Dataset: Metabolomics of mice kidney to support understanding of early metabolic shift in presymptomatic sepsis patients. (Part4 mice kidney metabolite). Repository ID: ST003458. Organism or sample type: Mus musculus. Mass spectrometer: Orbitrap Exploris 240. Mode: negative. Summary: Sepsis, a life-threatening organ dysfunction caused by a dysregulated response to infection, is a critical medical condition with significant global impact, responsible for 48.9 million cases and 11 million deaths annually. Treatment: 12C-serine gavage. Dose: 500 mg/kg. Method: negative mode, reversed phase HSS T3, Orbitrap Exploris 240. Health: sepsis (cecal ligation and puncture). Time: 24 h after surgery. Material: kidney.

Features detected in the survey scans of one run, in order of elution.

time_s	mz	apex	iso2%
377	378.167	1.4e5	-
377	727.369	1.3e5	-
377	324.113	1.1e5	-
377	471.208	1.1e5	-
377	414.186	9.5e4	-
377	622.236	7.2e4	-
378	273.146	5.2e5	-
378	300.193	2.2e5	-
378	339.166	1.9e5	-
378	372.214	1.9e5	-
378	314.172	1.8e5	-
378	748.359	1.5e5	-
378	358.198	1.5e5	-
378	330.204	1.5e5	-
378	344.219	1.2e5	-
378	657.358	1.1e5	-
378	369.178	1.1e5	-
378	686.348	1.0e5	-
378	311.943	9.3e4	-
378	542.244	8.9e4	-
378	723.413	7.9e4	-
378	473.187	6.8e4	-
379	74.025	4.7e5	-
379	355.100	4.6e5	-
379	692.293	2.6e5	-
379	303.005	2.2e5	-
379	778.927	1.9e5	-
379	258.007	1.7e5	-
379	226.070	1.4e5	-
379	247.978	1.3e5	-
379	733.848	1.2e5	-
379	241.005	1.1e5	-
379	299.010	1.1e5	-
379	283.955	1.1e5	-
379	292.976	9.3e4	-
379	114.092	8.3e4	-
379	796.422	7.8e4	-
379	287.010	6.8e4	-
379	285.952	6.6e4	-
379	202.079	4.6e5	-
379	477.134	4.1e5	28
379	329.081	3.9e5	-
379	354.021	3.8e5	-
379	671.320	3.4e5	-
379	343.148	3.0e5	-
379	297.143	2.8e5	-
379	407.193	2.7e5	-
379	356.017	2.5e5	-
379	319.052	2.3e5	-
379	355.028	1.7e5	-
379	328.073	1.5e5	-
379	230.153	1.4e5	-
379	331.081	1.3e5	-
379	185.166	1.2e5	-
379	529.300	1.2e5	-
379	112.989	1.2e5	-
379	357.251	1.1e5	-
379	512.231	1.1e5	-
379	125.024	1.0e5	-
379	372.083	9.6e4	-
379	475.011	9.5e4	-
379	345.124	9.3e4	-
379	365.131	9.3e4	-
379	397.068	9.2e4	-
379	387.056	9.1e4	-
379	403.220	8.7e4	-
379	357.025	8.0e4	-
379	515.236	8.0e4	-
379	316.151	7.8e4	-
379	358.084	7.7e4	-
379	318.044	7.6e4	-
379	500.284	6.7e4	-
379	377.027	6.5e4	-
379	361.151	6.5e4	-
380	293.151	4.5e5	-
380	378.203	3.0e5	-
380	458.299	2.8e5	-
380	180.030	1.4e5	-
380	265.133	8.0e4	-
381	272.060	3.4e5	-
381	687.311	1.2e5	-
381	653.342	8.6e4	-
381	948.500	8.4e4	-
381	314.209	8.3e4	-
381	687.393	7.7e4	-
381	359.172	6.5e4	-
381	458.226	4.1e5	-
381	676.325	3.9e5	-
381	290.115	2.4e5	-
381	311.074	2.0e5	-
381	724.880	1.8e5	-
381	121.029	1.6e5	-
381	233.103	1.3e5	-
381	571.798	9.6e4	-
381	380.183	7.6e4	-
381	572.219	7.4e4	-
381	228.124	7.3e4	-
381	187.098	6.8e4	-
381	189.077	6.3e4	-
382	373.144	4.5e5	-
382	165.019	3.4e5	-
382	374.144	2.8e5	-
382	245.012	2.0e5	-
382	779.378	1.9e5	-
382	819.430	1.7e5	-
382	247.072	1.4e5	-
382	625.819	1.4e5	-
382	375.129	1.3e5	-
382	472.278	1.2e5	-
382	632.355	1.1e5	-
382	387.188	8.4e4	-
382	427.174	6.8e4	-
383	317.126	2.1e5	-
383	214.108	2.1e5	-
383	408.063	1.6e5	-
383	485.223	1.6e5	-
383	689.338	1.5e5	-
383	260.104	1.0e5	-
383	407.207	9.7e4	-
383	398.034	7.2e4	-
383	434.225	7.1e4	-
383	498.341	6.8e4	-
383	259.130	6.8e4	-
383	487.203	6.4e4	-
383	948.954	4.4e5	-
383	478.181	2.4e5	-
383	327.135	2.1e5	-
383	447.224	1.9e5	-
383	401.204	1.8e5	-
383	561.217	1.4e5	-
383	331.141	1.3e5	-
383	415.220	8.3e4	-
383	449.205	7.5e4	-
383	350.172	6.9e4	-
384	444.197	2.1e5	-
384	313.087	1.8e5	-
384	431.215	9.5e4	-
384	376.209	7.3e4	-
384	913.434	6.9e4	-
385	278.107	3.3e5	-
385	274.120	2.1e5	-
385	577.208	2.1e5	-
385	344.219	2.0e5	-
385	627.803	1.8e5	-
385	313.099	1.8e5	-
385	685.320	1.4e5	-
385	486.222	8.4e4	-
385	372.214	6.9e4	-
385	138.907	6.7e4	-
385	230.013	6.6e4	-
385	647.327	4.4e5	-
385	391.116	3.7e5	-
385	300.193	3.1e5	-
385	277.123	3.0e5	-
385	304.130	2.5e5	-
385	524.249	2.4e5	-
385	602.266	1.9e5	-
385	414.186	1.9e5	-
385	463.143	1.5e5	-
385	336.170	1.5e5	-
385	358.198	1.4e5	-
385	699.405	1.3e5	-
385	334.177	1.3e5	-
385	346.198	1.2e5	-
385	383.192	1.2e5	-
385	488.273	9.7e4	-
385	340.118	9.5e4	-
385	551.269	8.5e4	-
386	234.081	3.1e5	-
386	371.230	9.3e4	-
386	333.156	8.0e4	-
386	115.040	7.2e4	-
387	134.061	2.2e5	-
387	765.932	2.1e5	-
387	311.074	1.8e5	-
387	508.292	1.7e5	-
387	438.073	1.5e5	-
387	527.320	1.5e5	-
387	360.178	1.4e5	-
387	460.191	1.3e5	-
387	407.144	1.2e5	-
387	277.976	8.6e4	-
387	282.989	8.1e4	-
387	405.214	7.9e4	-
387	246.038	7.7e4	-
387	411.178	7.4e4	-
387	393.075	7.3e4	-
387	428.045	7.0e4	-
387	584.295	6.9e4	-
387	377.041	5.0e5	-
387	268.096	4.9e5	-
387	367.013	3.6e5	-
387	331.036	2.7e5	-
387	278.125	1.8e5	-
387	270.093	1.7e5	-
387	213.964	1.4e5	-
387	356.984	1.2e5	-
387	369.009	1.1e5	-
387	264.091	8.2e4	-
387	372.127	7.4e4	-
